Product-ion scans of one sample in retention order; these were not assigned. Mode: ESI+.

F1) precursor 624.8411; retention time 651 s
158.9639,"4.3" 216.9211,"4.3" 226.9494,"11.2" 477.9887,"5.2" 540.0069,"10.0" 622.0290,"100.0" 623.0333,"11.0"

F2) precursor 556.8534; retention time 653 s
90.9767,"24.5" 123.0432,"29.3" 132.9863,"13.1" 137.0577,"20.9" 151.0737,"14.2" 158.9627,"61.3" 165.0536,"14.6" 179.0722,"15.8" 181.0807,"13.9" 195.1006,"20.3"
197.0771,"34.4" 216.9258,"83.4" 218.9167,"13.7" 223.0962,"15.3" 226.9500,"100.0" 237.1125,"21.6" 253.1389,"16.0" 265.1049,"20.0" 294.1429,"12.6" 367.1724,"16.9"
553.2810,"13.3" 554.2920,"13.5"

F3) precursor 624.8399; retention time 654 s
158.9657,"8.2" 216.9205,"9.4" 226.9523,"12.4" 477.9868,"6.6" 540.0097,"9.1" 558.0148,"4.9" 622.0311,"100.0" 623.0280,"16.5"

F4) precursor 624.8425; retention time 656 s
123.0400,"4.5" 216.9223,"6.4" 218.9199,"4.5" 226.9511,"10.7" 393.9651,"4.2" 540.0050,"9.5" 622.0291,"100.0" 623.0275,"17.2"

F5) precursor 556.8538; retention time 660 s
80.9466,"19.8" 84.0589,"13.9" 90.9765,"44.1" 121.0612,"14.1" 123.0416,"72.2" 137.0568,"35.4" 158.9635,"72.6" 163.0697,"15.2" 165.0545,"15.0" 181.0807,"19.8"
183.0746,"13.7" 195.1000,"19.0" 209.0791,"24.7" 216.9218,"95.4" 218.9190,"26.0" 225.1052,"13.9" 226.9530,"100.0" 251.1258,"15.0" 295.1467,"14.8" 309.1277,"17.5"
367.1710,"17.1" 407.2299,"16.5"

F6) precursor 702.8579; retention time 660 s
90.9770,"9.8" 123.0406,"12.5" 158.9636,"10.8" 177.0872,"4.7" 181.0819,"10.1" 197.0839,"7.3" 200.9537,"8.4" 211.0950,"6.0" 216.9215,"10.3" 226.9506,"100.0"
239.1237,"5.4" 249.1105,"5.8" 277.1561,"5.4" 294.9349,"4.7" 295.1517,"6.0" 323.1426,"7.1" 362.9229,"12.4" 431.0790,"4.7" 432.9123,"4.9" 614.5460,"5.2"
699.4847,"5.3" 699.5871,"7.6"

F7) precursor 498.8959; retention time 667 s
90.9769,"10.3" 123.0401,"4.3" 137.0579,"4.1" 158.9626,"34.4" 195.0969,"8.2" 209.0783,"5.2" 223.0968,"4.6" 226.9510,"100.0" 237.1087,"7.2" 251.1293,"4.5"
252.1284,"4.7" 253.1013,"4.6" 294.9395,"4.2" 309.1313,"4.6" 496.3033,"4.8" 497.2414,"9.0"

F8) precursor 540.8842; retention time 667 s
123.0447,"10.0" 137.0573,"11.5" 181.0826,"15.1" 193.0846,"11.7" 195.1022,"9.6" 197.0817,"8.3" 200.9519,"100.0" 216.9220,"9.6" 223.0915,"7.8" 237.1092,"10.9"
253.1100,"9.1" 253.1454,"7.9" 272.9694,"8.9" 282.2898,"10.1" 293.1336,"7.0" 295.1500,"9.5" 299.3044,"7.2" 311.1430,"12.2" 336.9284,"28.2" 409.2162,"9.0"
538.2676,"15.3" 539.2787,"30.5"

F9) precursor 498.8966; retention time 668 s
90.9766,"21.3" 121.0609,"4.4" 123.0419,"9.8" 137.0576,"9.2" 158.9629,"51.4" 181.0824,"4.6" 195.0980,"5.4" 226.9518,"100.0" 239.0909,"4.3" 251.1226,"10.7"
253.1076,"6.2" 291.1573,"4.3" 295.1533,"6.6" 309.1697,"5.9" 362.9259,"7.1" 496.2538,"4.7" 497.2378,"10.3" 497.3072,"4.4"

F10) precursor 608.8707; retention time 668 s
121.0604,"6.2" 137.0568,"8.8" 177.0895,"10.1" 179.1042,"6.3" 181.0813,"14.8" 200.9515,"100.0" 202.9568,"10.7" 209.0730,"10.8" 216.9253,"11.7" 223.0941,"11.5"
226.9573,"8.8" 237.1055,"13.2" 249.1039,"6.4" 251.1263,"12.2" 263.1198,"8.2" 293.1355,"13.6" 295.1533,"6.8" 305.1336,"6.0" 325.1521,"6.8" 336.9261,"18.0"
605.4150,"6.2" 607.3400,"6.5"

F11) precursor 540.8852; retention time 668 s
83.0608,"8.2" 123.0407,"14.9" 124.0463,"5.2" 137.0957,"6.1" 158.9659,"8.2" 163.0729,"5.1" 181.0845,"6.5" 195.0996,"6.9" 197.0805,"5.0" 200.9516,"100.0"
211.0918,"7.1" 218.9182,"11.4" 221.1099,"5.0" 226.9507,"16.0" 237.1086,"10.7" 269.1372,"5.4" 295.1593,"5.2" 300.3124,"5.1" 336.9260,"18.2" 409.2159,"6.2"
539.2797,"24.9" 539.3427,"5.9"

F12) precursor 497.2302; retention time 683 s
83.0627,"6.5" 90.9767,"100.0" 107.9666,"5.6" 123.0412,"19.1" 125.0183,"9.2" 137.0589,"8.4" 158.9631,"48.9" 162.9969,"8.3" 179.0639,"12.2" 181.0826,"7.9"
193.0864,"7.8" 195.0993,"7.8" 223.0946,"6.9" 226.9509,"38.9" 235.1327,"9.2" 237.1078,"9.1" 251.0867,"5.9" 253.1003,"5.7" 267.1162,"6.1" 293.1767,"6.2"
336.8232,"7.3" 495.2529,"10.0"

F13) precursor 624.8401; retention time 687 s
90.9760,"7.4" 123.0419,"6.7" 158.9627,"7.5" 216.9220,"13.2" 226.9509,"13.9" 415.9641,"4.1" 477.9895,"4.1" 539.9986,"9.5" 622.0280,"100.0" 623.0319,"14.5"

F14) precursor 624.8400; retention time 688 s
90.9775,"4.6" 123.0405,"6.5" 158.9630,"6.5" 200.9543,"4.4" 211.0943,"4.3" 216.9222,"10.7" 226.9489,"18.9" 477.9906,"6.1" 540.0079,"11.2" 622.0300,"100.0"
623.0320,"16.1"

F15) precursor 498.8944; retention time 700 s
90.9764,"100.0" 91.9789,"5.2" 121.0602,"16.2" 123.0405,"13.4" 126.0282,"5.4" 137.0561,"9.9" 158.9639,"83.3" 164.0784,"5.3" 179.0690,"20.2" 181.0853,"13.9"
193.0831,"6.7" 223.0918,"8.9" 226.9490,"55.3" 227.9613,"7.7" 235.1258,"6.1" 237.1088,"7.5" 240.0923,"5.3" 253.1053,"5.3" 254.1427,"5.3" 267.1176,"8.6"
295.1542,"6.9" 319.1463,"5.7"

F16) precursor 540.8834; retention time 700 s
121.0613,"4.8" 123.0409,"22.7" 158.9621,"4.4" 193.0812,"4.4" 195.0992,"4.2" 197.0741,"4.9" 200.9516,"100.0" 226.9517,"15.5" 237.1086,"7.1" 251.1243,"6.1"
253.1011,"7.3" 256.2606,"4.5" 268.9431,"4.3" 295.1509,"5.7" 309.1664,"5.5" 336.9279,"20.8" 337.1627,"4.4" 337.9267,"5.2" 404.9172,"8.9" 409.2178,"8.6"
538.2614,"17.3" 539.2753,"13.7"

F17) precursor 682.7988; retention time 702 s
90.9773,"18.9" 123.0420,"22.9" 137.0564,"13.3" 139.0756,"15.1" 158.9645,"12.0" 179.1033,"17.3" 181.0858,"11.7" 195.0914,"17.7" 197.0775,"16.0" 200.9549,"19.5"
216.9227,"93.8" 218.9216,"14.8" 226.9509,"100.0" 253.1068,"12.2" 267.1210,"17.3" 278.1529,"12.0" 311.1483,"12.2" 354.8903,"12.6" 355.1315,"16.8" 409.2243,"11.8"
679.5563,"16.0" 680.4481,"12.8"

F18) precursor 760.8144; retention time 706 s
103.0144,"6.4" 123.0419,"7.0" 158.9621,"29.9" 179.0697,"11.8" 181.0852,"11.0" 198.9620,"8.9" 216.9226,"51.4" 218.9168,"12.4" 226.9508,"100.0" 240.1047,"6.4"
271.0934,"6.6" 277.1413,"9.0" 281.0991,"8.0" 284.9107,"11.9" 336.9336,"6.5" 352.9024,"31.6" 362.9301,"6.9" 420.8864,"23.4" 430.9144,"8.9" 757.3803,"14.7"
757.6400,"7.0" 758.6378,"8.0"

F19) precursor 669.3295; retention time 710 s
90.9760,"17.8" 123.0414,"16.9" 134.0100,"8.0" 137.0553,"7.7" 158.9646,"19.9" 190.9206,"7.1" 193.0839,"7.9" 195.0975,"11.9" 200.9519,"14.3" 216.9220,"16.5"
226.9500,"100.0" 237.1158,"9.3" 253.1419,"6.6" 258.9606,"6.2" 291.1556,"9.1" 295.1501,"9.0" 311.1504,"9.0" 331.0011,"7.1" 336.9356,"7.7" 362.9241,"11.2"
394.8889,"8.1" 536.2625,"6.8"

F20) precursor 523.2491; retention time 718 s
80.9483,"31.0" 83.0608,"42.3" 90.9770,"64.1" 123.0422,"100.0" 158.9645,"52.5" 181.0839,"63.0" 193.0839,"33.8" 195.0998,"26.0" 197.0769,"22.1" 211.0965,"24.9"
216.9215,"46.9" 221.1195,"24.3" 223.0947,"31.8" 226.9523,"28.2" 235.1312,"27.3" 237.1108,"62.2" 251.1244,"30.5" 265.1056,"25.3" 277.1415,"28.4" 279.1222,"22.8"
295.1520,"23.7" 521.2768,"32.0"

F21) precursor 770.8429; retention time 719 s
90.9784,"5.1" 158.9634,"24.3" 193.0829,"9.0" 195.1004,"5.4" 209.0731,"5.9" 216.9244,"9.8" 221.1105,"6.6" 226.9523,"100.0" 251.1272,"7.3" 277.1431,"7.1"
293.1028,"5.0" 295.1516,"5.9" 311.1436,"7.6" 312.2685,"5.2" 336.9246,"9.3" 362.9270,"45.9" 365.2002,"6.4" 430.9144,"16.9" 436.8775,"5.8" 439.2299,"5.1"
767.4095,"5.4" 767.7444,"5.9"

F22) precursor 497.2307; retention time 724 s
90.9765,"86.4" 108.0527,"5.3" 121.0623,"9.9" 123.0408,"18.6" 123.0810,"6.8" 153.0513,"5.7" 158.9635,"100.0" 165.0523,"7.3" 179.1025,"8.1" 195.0979,"7.4"
197.0778,"7.2" 210.0808,"6.0" 226.9510,"64.2" 237.1095,"17.7" 251.1213,"6.7" 253.1020,"13.8" 265.0967,"6.1" 290.7971,"5.6" 293.1356,"12.0" 306.1449,"5.6"
365.1506,"8.1" 495.2516,"15.3"

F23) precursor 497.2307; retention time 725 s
83.0585,"16.1" 90.9764,"100.0" 123.0422,"33.3" 135.0391,"6.0" 139.0385,"6.9" 158.9631,"58.5" 159.9674,"7.4" 161.0185,"8.4" 163.0707,"5.8" 177.0886,"7.9"
181.0827,"11.5" 205.0834,"11.9" 209.0783,"6.9" 224.0962,"6.4" 226.9523,"39.4" 235.1329,"9.2" 237.1095,"17.2" 251.1283,"11.8" 253.0993,"9.2" 267.1255,"5.9"
495.2461,"6.3" 497.2319,"8.2"

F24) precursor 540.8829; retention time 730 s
64.9787,"15.1" 90.9757,"10.0" 123.0410,"27.1" 145.0242,"6.8" 151.0886,"6.2" 179.0654,"6.1" 181.0807,"13.9" 193.0839,"6.3" 195.0972,"8.2" 200.9518,"100.0"
226.9519,"14.6" 237.1116,"13.4" 239.0876,"6.7" 251.1211,"7.0" 253.1022,"6.2" 253.1423,"10.1" 291.1181,"6.3" 295.1509,"6.1" 311.3003,"6.3" 399.1990,"6.7"
410.2246,"6.1" 539.2867,"8.4"

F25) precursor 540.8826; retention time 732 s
64.9763,"8.6" 90.9755,"17.9" 123.0401,"18.2" 137.0553,"9.3" 163.0715,"6.9" 179.0648,"8.9" 179.1018,"6.5" 181.0832,"17.5" 200.9522,"100.0" 211.0951,"8.5"
213.0757,"6.6" 216.9243,"13.8" 237.1114,"15.3" 249.1054,"6.7" 256.2669,"14.7" 279.1232,"12.0" 282.2775,"14.5" 284.2951,"10.3" 293.1363,"10.2" 311.2928,"9.8"
336.9332,"11.6" 539.2792,"12.2"

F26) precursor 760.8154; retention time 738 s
90.9770,"12.4" 121.0616,"8.8" 123.0406,"9.2" 137.0545,"10.0" 158.9641,"17.6" 193.0829,"12.9" 200.9511,"7.1" 216.9228,"60.4" 218.9210,"14.0" 226.9502,"100.0"
279.1172,"7.5" 284.9124,"15.6" 294.9391,"9.1" 295.1519,"8.2" 352.8950,"22.4" 354.8940,"19.4" 362.9243,"14.3" 399.1949,"6.8" 420.8854,"16.7" 430.9130,"19.2"
757.3606,"10.3" 757.6862,"6.8"

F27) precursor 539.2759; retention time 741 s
90.9760,"9.3" 123.0414,"38.5" 193.0872,"13.8" 200.9517,"100.0" 206.0935,"7.1" 211.0984,"7.2" 216.9255,"8.5" 235.0913,"9.7" 237.1101,"18.6" 251.1230,"8.3"
253.1014,"9.3" 256.2628,"23.2" 267.1194,"8.4" 295.1143,"10.1" 311.2937,"17.4" 323.1449,"13.0" 351.1868,"9.0" 409.2168,"12.7" 463.2299,"10.4" 479.2206,"7.5"
537.2535,"22.3" 539.2834,"8.1"

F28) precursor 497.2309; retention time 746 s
83.0615,"5.3" 90.9766,"68.0" 121.0641,"5.3" 123.0425,"17.8" 158.9631,"100.0" 177.0944,"6.0" 179.0650,"13.6" 193.0822,"6.2" 195.1027,"6.3" 196.1099,"6.2"
197.0798,"9.1" 209.0722,"5.3" 223.0936,"6.2" 226.9523,"35.0" 235.1343,"7.4" 237.1097,"18.3" 251.1221,"10.7" 295.1461,"6.2" 318.7928,"5.1" 319.7940,"5.7"
495.3039,"5.5" 497.2336,"6.6"

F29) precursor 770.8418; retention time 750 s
90.9751,"5.7" 123.0413,"8.8" 158.9619,"12.1" 179.0664,"9.0" 181.0803,"6.2" 207.1004,"5.5" 209.0760,"6.2" 216.9233,"5.5" 222.1132,"5.9" 226.9509,"100.0"
227.9534,"5.8" 237.1087,"18.8" 269.1395,"6.2" 293.1326,"6.8" 294.9373,"12.6" 352.8983,"7.4" 362.9274,"31.6" 369.1949,"6.2" 378.9185,"8.0" 397.1803,"5.7"
430.9118,"11.4" 642.5853,"5.7"

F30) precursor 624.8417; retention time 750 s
90.9750,"4.1" 158.9634,"10.6" 216.9226,"21.3" 226.9496,"18.0" 475.9968,"5.4" 477.9882,"5.3" 540.0078,"6.5" 622.0309,"100.0" 623.0258,"15.3"

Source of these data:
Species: Homo sapiens
Acquired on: maXis
Study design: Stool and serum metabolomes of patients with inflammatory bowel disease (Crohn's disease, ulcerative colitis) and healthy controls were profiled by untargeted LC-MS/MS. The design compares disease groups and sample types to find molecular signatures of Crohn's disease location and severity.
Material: feces
Clinical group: ulcerative colitis
Title: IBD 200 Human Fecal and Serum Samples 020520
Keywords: human, fecal, IBD
